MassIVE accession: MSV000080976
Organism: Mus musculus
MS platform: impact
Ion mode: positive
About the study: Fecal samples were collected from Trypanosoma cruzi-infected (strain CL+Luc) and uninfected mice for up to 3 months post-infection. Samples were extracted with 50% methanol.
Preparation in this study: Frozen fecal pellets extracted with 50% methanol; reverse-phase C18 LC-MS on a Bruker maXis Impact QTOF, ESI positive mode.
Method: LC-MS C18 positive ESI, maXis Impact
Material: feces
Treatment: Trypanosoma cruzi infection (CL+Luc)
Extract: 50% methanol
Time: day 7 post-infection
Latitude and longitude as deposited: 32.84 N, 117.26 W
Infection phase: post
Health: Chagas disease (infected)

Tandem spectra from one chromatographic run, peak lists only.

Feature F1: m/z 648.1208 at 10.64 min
**major (25-100%)** 175.136,447.296,389.254,621.414,505.333,467.305,629.092,563.375,186.125,117.095,496.332,628.761,87.049,409.264,108.090,233.177,137.110,331.214

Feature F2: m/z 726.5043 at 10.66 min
**major (25-100%)** 726.494
**minor (0-5%)** 447.298,117.096,439.284,505.340,468.298,621.420,526.349,497.321,438.293,409.270,175.135,467.314,410.265,563.376

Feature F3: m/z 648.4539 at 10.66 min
**major (25-100%)** 648.445
**minor (0-5%)** 117.096,447.294,389.256,505.337,563.378,467.312,621.417,409.268,175.137,438.289,380.250,629.089,99.084,380.748,496.331,525.351,331.214

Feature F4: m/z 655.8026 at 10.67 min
**major (25-100%)** 653.182,653.434,402.262,431.283,438.292,460.302,380.252,652.935,447.293,489.322,433.281,389.254,467.311,409.269,373.239,518.347,117.095,438.790

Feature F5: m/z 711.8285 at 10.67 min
**major (25-100%)** 711.819
**minor (0-5%)** 710.238,709.988,447.293,117.095,157.126,389.255,563.376,175.135,679.463,505.333,692.798,108.090,405.251,692.470,709.742,424.278,709.486

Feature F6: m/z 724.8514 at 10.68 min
**major (25-100%)** 721.483,721.822,721.149
**moderate (5-25%)** 722.152,722.484,497.322,505.336,679.455,439.282,526.345,447.295,621.419,410.263,117.096,722.729,721.984,467.311,381.239

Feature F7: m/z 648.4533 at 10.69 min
**major (25-100%)** 648.446
**minor (0-5%)** 447.296,389.252,505.337,563.379,621.424,438.291,409.271,117.097,467.313,380.251,175.138,496.336,233.180,645.423,645.938,496.834,157.126

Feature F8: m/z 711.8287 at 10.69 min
**major (25-100%)** 711.821
**minor (0-5%)** 710.239,438.291,117.096,679.467,447.297,563.377,621.423,389.253,663.125,475.307,533.356,446.288,405.248,388.252,115.081,709.989,695.458

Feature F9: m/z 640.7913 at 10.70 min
**major (25-100%)** 438.292,447.296,409.270,389.254,496.333,467.314,380.251,117.096,505.340,563.382,175.138,467.816,496.839,438.793,525.356,380.753,409.774,351.231

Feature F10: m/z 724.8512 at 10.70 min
**major (25-100%)** 721.486,721.822,721.150,722.156
**moderate (5-25%)** 468.306,447.300,497.321,722.491,621.419,505.340,389.249,555.365,679.462,496.331,391.241,409.266,439.280,175.137

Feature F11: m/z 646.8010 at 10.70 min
**major (25-100%)** 621.423,447.297,389.255,505.338,563.380,643.771,467.313,438.293,409.272,117.096,380.249,643.438,644.107,175.137,233.178,525.355,313.202,496.335

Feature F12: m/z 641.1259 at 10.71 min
**major (25-100%)** 438.290,447.293,467.310,409.271,389.252,380.249,496.331,505.335,467.813,117.094,525.351,563.375,438.792,496.834,409.771,175.137,371.242,351.227

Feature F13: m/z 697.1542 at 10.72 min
**major (25-100%)** 677.790,677.458,117.094,678.458,679.458,447.292,678.700,438.291,621.418,648.779,648.446,409.271,693.473,505.332,389.255,695.457,424.275,99.085

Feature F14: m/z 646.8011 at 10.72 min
**major (25-100%)** 389.252,505.334,621.418,438.289,447.294,563.379,409.268,496.333,467.312,380.249,175.137,643.770,438.791,525.352,467.813,233.179,331.212,351.226

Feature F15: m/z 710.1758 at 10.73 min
**major (25-100%)** 707.144,706.808,707.475,447.293,706.474,417.263,389.255,563.374,504.326,679.455,505.335,621.414,99.085,475.307,467.311
**moderate (5-25%)** 533.345,695.456,446.788

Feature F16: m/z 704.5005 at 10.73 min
**major (25-100%)** 648.109,648.777,475.306,446.287,648.445,533.350,467.309,380.249,417.269,447.296,389.249,438.289,504.333,117.094,175.137,701.466,424.279,700.961

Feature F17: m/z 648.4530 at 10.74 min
**major (25-100%)** 648.444
**minor (0-5%)** 645.679,645.931,645.428,447.296,621.418,646.182,438.290,389.253,505.337,563.378,409.270,117.096,467.309,380.249,496.331,186.128

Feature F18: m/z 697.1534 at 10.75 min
**major (25-100%)** 697.143
**minor (0-5%)** 447.297,117.095,438.289,511.335,679.460,409.271,424.276,175.137,395.257,467.313,453.295,505.338,651.430,621.420,496.333,563.380,361.224

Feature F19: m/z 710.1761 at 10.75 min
**major (25-100%)** 706.811,706.473,707.146,447.293,438.290,446.286,475.305,505.338,389.255,707.478,679.461,563.379,409.268,621.418,175.138,417.268,504.326
**moderate (5-25%)** 707.813

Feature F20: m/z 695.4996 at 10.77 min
**major (25-100%)** 692.473,447.297,692.807,692.142,679.465,453.298,117.097,395.253,621.423,563.376,175.137,157.126,482.317,453.796,505.341,115.081,438.287,467.316

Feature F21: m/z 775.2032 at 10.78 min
**major (25-100%)** 775.193
**minor (0-5%)** 697.482,697.146,409.270,696.810,117.095,505.340,726.500,554.366,389.254,438.292,496.338,525.352,467.815,711.491,737.494,760.187,467.318

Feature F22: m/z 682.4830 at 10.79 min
**major (25-100%)** 678.949,679.456,663.125,680.469,680.723,679.206,662.790,680.968,117.096,389.252,132.106,108.091
**moderate (5-25%)** 663.453,447.298,175.137,99.085,678.713,667.438

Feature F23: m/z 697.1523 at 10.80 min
**major (25-100%)** 697.142
**minor (0-5%)** 447.297,453.297,424.276,679.459,511.337,621.418,117.096,563.375,395.251,540.361,389.255,409.269,505.339,482.315,496.332,651.424

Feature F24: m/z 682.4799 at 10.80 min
**major (25-100%)** 678.949,679.457,680.717,679.200,680.464,117.095,389.252,663.120,667.702,431.280,662.778,680.970
**moderate (5-25%)** 87.049,447.297,663.448,157.126,175.138,375.240

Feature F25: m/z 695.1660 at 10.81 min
**major (25-100%)** 693.207,693.459,692.962,447.293,482.317,692.464,395.255,453.297,505.336,438.288,621.417,692.802,389.251,467.309,679.459,563.377,692.131,424.276

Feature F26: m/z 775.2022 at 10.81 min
**major (25-100%)** 775.192
**minor (0-5%)** 697.472,697.144,696.806,447.293,117.094,380.253,409.271,175.135,467.310,760.518,541.342,389.255,760.183,496.330,496.829,438.303,745.838

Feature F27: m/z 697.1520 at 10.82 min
**major (25-100%)** 697.143
**minor (0-5%)** 409.269,447.292,621.417,424.274,693.460,389.255,395.253,117.095,453.295,482.314,511.336,438.292,505.334,651.426,693.708

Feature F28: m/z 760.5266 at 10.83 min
**major (25-100%)** 760.517
**minor (0-5%)** 696.810,758.509,758.256,461.294,157.126,402.258,711.484,697.142,380.250,682.477,758.772,715.223,697.476,438.285,117.096,447.292,460.302

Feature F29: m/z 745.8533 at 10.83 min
**major (25-100%)** 697.144,696.808,697.481,726.156,726.483,447.287,742.836,726.833,115.081,742.174,419.262,697.816,504.332,175.137,704.216,726.223,410.263,511.342

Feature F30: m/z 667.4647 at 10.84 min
**major (25-100%)** 667.455
**moderate (5-25%)** 648.444,648.111,648.781,663.794
**minor (0-5%)** 664.123,117.095,175.138,447.296,649.116,664.439,438.290,496.334,233.178,621.418,409.270,525.355,157.127

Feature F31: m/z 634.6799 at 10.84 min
**major (25-100%)** 634.672
**minor (0-5%)** 108.090,117.095,447.295,157.125,563.378,631.427,505.334,389.262,175.135,166.133,233.177,483.308,497.316,631.166,621.423,627.419,345.212

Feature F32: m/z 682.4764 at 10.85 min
**major (25-100%)** 682.468
**minor (0-5%)** 679.460,680.468,680.722,680.968,447.294,117.096,679.203,489.320,402.261,678.955,563.376,431.282,438.291,380.250,505.340,621.422,389.253

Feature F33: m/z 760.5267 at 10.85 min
**major (25-100%)** 760.518
**minor (0-5%)** 745.507,519.336,757.524,682.134,696.819,461.293,151.089,117.095,758.515,737.505,438.287,467.814,447.295,745.840,99.085,432.273,490.312

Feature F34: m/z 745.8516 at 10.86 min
**major (25-100%)** 745.843
**minor (0-5%)** 697.144,696.812,468.302,621.419,453.296,505.333,497.321,555.366,679.467,388.247,697.480,703.963,475.310,526.352,460.297,704.465,446.292

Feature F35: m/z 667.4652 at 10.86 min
**major (25-100%)** 667.457
**minor (0-5%)** 648.449,648.108,447.298,648.780,117.095,389.254,175.137,663.784,621.421,505.333,563.379,438.290,380.248,467.307,496.333,649.114,409.270

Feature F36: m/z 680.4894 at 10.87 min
**major (25-100%)** 677.459,677.713,677.960,678.453,678.704,678.214,678.956
**moderate (5-25%)** 460.303,677.796,621.419,665.448,175.139,438.290,505.339,678.122,563.381,433.280,375.236

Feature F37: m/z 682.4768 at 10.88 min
**major (25-100%)** 682.469
**minor (0-5%)** 679.463,680.970,431.285,447.296,680.465,389.255,505.336,460.303,496.332,491.317,402.265,678.954,489.322,433.281,467.312,621.421,563.378

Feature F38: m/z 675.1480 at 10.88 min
**major (25-100%)** 438.292,431.284,460.305,117.096,389.255,447.297,496.330,402.264,489.322,409.271,467.312,433.281,518.345,547.366,380.251,467.816,375.236,373.242

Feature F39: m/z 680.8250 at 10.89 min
**major (25-100%)** 677.710,677.957,677.461,678.460,678.214,678.701,678.952,447.297,621.420,677.792
**moderate (5-25%)** 489.323,438.289,505.338,491.326,409.270,460.299,563.380,679.201

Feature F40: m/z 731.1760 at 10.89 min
**major (25-100%)** 731.166
**minor (0-5%)** 682.468,711.482,682.130,682.804,117.097,475.305,712.158,711.814,728.258,728.495,728.835,727.488,438.294,727.999,729.015,99.086,175.138

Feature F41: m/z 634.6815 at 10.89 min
**major (25-100%)** 634.674
**minor (0-5%)** 117.095,631.423,389.257,395.249,133.086,137.114,115.079,99.084,563.385

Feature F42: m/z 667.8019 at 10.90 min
**major (25-100%)** 667.795
**minor (0-5%)** 447.296,438.291,621.422,409.273,389.256,505.341,117.096,563.378,467.315,496.334,175.137,380.250,438.794,525.353,313.201,496.838,648.447

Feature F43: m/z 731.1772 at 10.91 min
**major (25-100%)** 731.169
**minor (0-5%)** 682.469,682.139,711.820,682.805,117.097,728.509,438.299,447.298,715.478,679.468,446.287,621.424,563.390,727.997,728.243,175.139,475.307

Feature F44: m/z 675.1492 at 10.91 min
**major (25-100%)** 431.286,460.305,409.270,402.266,489.325,380.249,447.295,467.315,671.702,438.293,373.244,433.283,496.334,505.337,375.243,389.254,518.349,431.787

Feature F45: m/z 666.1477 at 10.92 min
**major (25-100%)** 663.121,662.785,447.297,563.380,409.274,505.338,389.252,621.423,438.293,663.455,496.335,467.311,117.095,525.353,380.253,175.137,467.817,233.180

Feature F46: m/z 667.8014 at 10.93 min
**major (25-100%)** 667.792
**minor (0-5%)** 447.294,467.311,409.269,438.293,389.253,505.336,621.419,563.376,496.330,117.095,380.249,438.796,525.356,175.136

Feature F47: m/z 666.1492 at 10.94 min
**major (25-100%)** 467.312,505.336,447.294,621.419,563.377,438.290,663.120,389.254,409.269,663.454,525.350,496.329,380.250,662.786,117.095,496.830,175.135,409.771

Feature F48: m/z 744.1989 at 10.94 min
**major (25-100%)** 740.833,741.167,740.498,667.461,439.280,741.503,438.288
**moderate (5-25%)** 667.800,621.419,496.332,447.297,563.384,737.502,410.265,467.312,668.125,679.461,741.837

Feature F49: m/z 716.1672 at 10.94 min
**major (25-100%)** 714.234,714.486,713.986,697.144,712.494,696.807,667.794,667.458,447.293,697.484,712.821,668.132,713.482,713.164
**moderate (5-25%)** 132.108,453.300,482.314,175.140

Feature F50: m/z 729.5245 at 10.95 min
**major (25-100%)** 726.494,726.164,725.821,726.826,682.139,682.803,504.331,682.473,621.421,389.257,563.378,447.294,388.243,475.311
**moderate (5-25%)** 467.314,637.417,679.464,496.335

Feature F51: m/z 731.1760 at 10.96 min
**major (25-100%)** 467.309,117.095,682.470,682.130,562.367,505.336,446.282,533.344,389.249,475.306,504.323,621.415,729.484,99.085,447.288,496.329,438.286

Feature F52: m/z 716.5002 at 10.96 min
**major (25-100%)** 714.231,713.980,714.476,714.726,714.977,667.784,667.455,668.124,447.292,697.141,157.125,409.263,696.806,175.134,438.289,668.451,453.296
**moderate (5-25%)** 679.462

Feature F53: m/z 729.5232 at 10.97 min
**major (25-100%)** 726.152,726.485,725.817,726.825,682.459,446.289,467.306,505.333,533.345,388.242,475.306,504.327,621.416,447.292,679.460,438.288,726.229,563.372

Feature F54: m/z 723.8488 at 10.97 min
**major (25-100%)** 667.456,667.786,668.123,668.458,388.246
**moderate (5-25%)** 446.287,417.265,475.313,467.307,504.325,405.243,438.287,409.267,682.457,447.291,682.127,175.137,389.252

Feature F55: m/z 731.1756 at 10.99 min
**major (25-100%)** 446.287,447.292,505.337,563.376,409.272,679.454,475.305,389.250,504.328,438.286,533.348,117.095,525.351,667.455,417.264,729.476,716.148,388.243

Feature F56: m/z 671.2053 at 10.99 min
**major (25-100%)** 667.789,668.123,668.458
**moderate (5-25%)** 667.454,668.793
**minor (0-5%)** 669.127

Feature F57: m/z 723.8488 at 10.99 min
**major (25-100%)** 667.790,667.456,668.125,668.462
**moderate (5-25%)** 721.476,475.304,721.813,447.290,668.790,446.284,117.094,562.366,417.263,467.311,438.291,496.331,701.478,504.327

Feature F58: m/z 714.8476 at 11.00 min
**major (25-100%)** 711.814,711.486,667.454,667.786,712.151,438.289,453.295,563.372,679.460,389.254,621.417,712.481,395.252,366.230,668.117,175.135,447.288,186.127

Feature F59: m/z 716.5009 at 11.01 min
**major (25-100%)** 714.232,714.484,714.734,667.788,679.457,438.290,713.976,424.276,714.975,419.267,447.291,667.455,453.293,482.313,505.337,389.247,668.124,467.312

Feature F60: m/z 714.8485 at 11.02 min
**major (25-100%)** 667.794,667.455,711.817,511.334,668.122,711.476,482.316,453.295,366.233,395.252,424.275,409.269,447.294,679.462,117.095,712.496,621.418,712.145

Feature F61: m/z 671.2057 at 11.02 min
**major (25-100%)** 667.789,668.124,668.459
**moderate (5-25%)** 667.455,668.793,669.128

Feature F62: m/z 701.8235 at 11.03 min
**major (25-100%)** 701.813
**moderate (5-25%)** 682.463,682.132,682.801
**minor (0-5%)** 699.222,699.475,699.731,698.978,132.106,175.139,117.094,438.291,699.977,683.132,447.291,431.284,505.329,563.369

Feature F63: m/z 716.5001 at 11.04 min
**major (25-100%)** 714.483,714.229,713.983,714.732,679.459,668.122,714.975,438.291,709.472,667.788,453.295,389.253,424.274,667.458,511.337,99.086,409.270,482.319

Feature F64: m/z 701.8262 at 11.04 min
**major (25-100%)** 682.463,699.224,682.129,682.800,699.733,682.199,699.477,505.342,447.290,117.095,699.982,402.261,467.313,132.106
**moderate (5-25%)** 698.979,157.128,389.247,371.246

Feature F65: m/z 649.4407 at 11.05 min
**major (25-100%)** 649.433
**moderate (5-25%)** 108.089,647.437,117.094
**minor (0-5%)** 563.379,389.253,175.138,645.939,646.462,410.253,424.263,233.178,504.328,447.296,405.242,429.281,157.125,87.050

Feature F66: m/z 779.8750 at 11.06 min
**major (25-100%)** 716.491,668.125,716.153,667.463,667.790,730.828,475.314,731.172,496.333,467.307,438.300,446.287,99.083,133.090,702.148,777.185,701.806,468.301

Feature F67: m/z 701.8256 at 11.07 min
**major (25-100%)** 699.227,699.480,682.133,698.975,117.095,447.293,108.090,621.422,679.458,467.308,438.293,682.801,460.303,682.459,505.332,389.255,496.329,431.281

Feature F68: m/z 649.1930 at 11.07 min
**major (25-100%)** 645.926,647.438,389.253,645.678,117.096,157.125,563.379,504.331,511.339,99.086,519.342,468.298,417.263,482.315,624.401,108.087,526.839,424.273

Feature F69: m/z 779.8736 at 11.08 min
**major (25-100%)** 779.863
**minor (0-5%)** 716.153,117.096,716.487,667.463,525.355,731.495,776.178,737.503,548.356,563.377,667.794,389.248,467.315,186.131,731.164,701.480,730.830

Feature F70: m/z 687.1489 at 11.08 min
**major (25-100%)** 687.139,667.792
**moderate (5-25%)** 667.456,668.128,668.459
**minor (0-5%)** 447.295,505.336,496.332,685.455,683.467,671.455,671.194,467.312,438.293,117.097,679.443,380.247,621.418

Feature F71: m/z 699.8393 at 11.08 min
**major (25-100%)** 697.144,696.710,696.961,117.096,697.474,697.220,696.808,682.196,696.459,431.284,409.270,607.408,679.456,433.275,467.816,491.325,175.138,375.233

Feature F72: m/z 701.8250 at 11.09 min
**major (25-100%)** 699.471,518.348,699.228,117.096,489.323,621.419,389.255,438.289,431.281,698.977,547.365,447.292,431.782,505.334,402.256,467.315,699.713,525.352

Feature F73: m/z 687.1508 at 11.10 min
**major (25-100%)** 667.793,667.455,668.125,389.251,683.468
**moderate (5-25%)** 621.416,563.370,409.266,186.128,467.313,447.300,668.464,380.244,671.447,671.197,525.350,157.126,679.454

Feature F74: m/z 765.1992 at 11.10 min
**major (25-100%)** 716.485,716.826,667.454,701.818,511.339,762.192,762.525,439.276,762.268,482.322,701.480,762.863,761.997,115.081,569.380,391.229,175.138,716.157
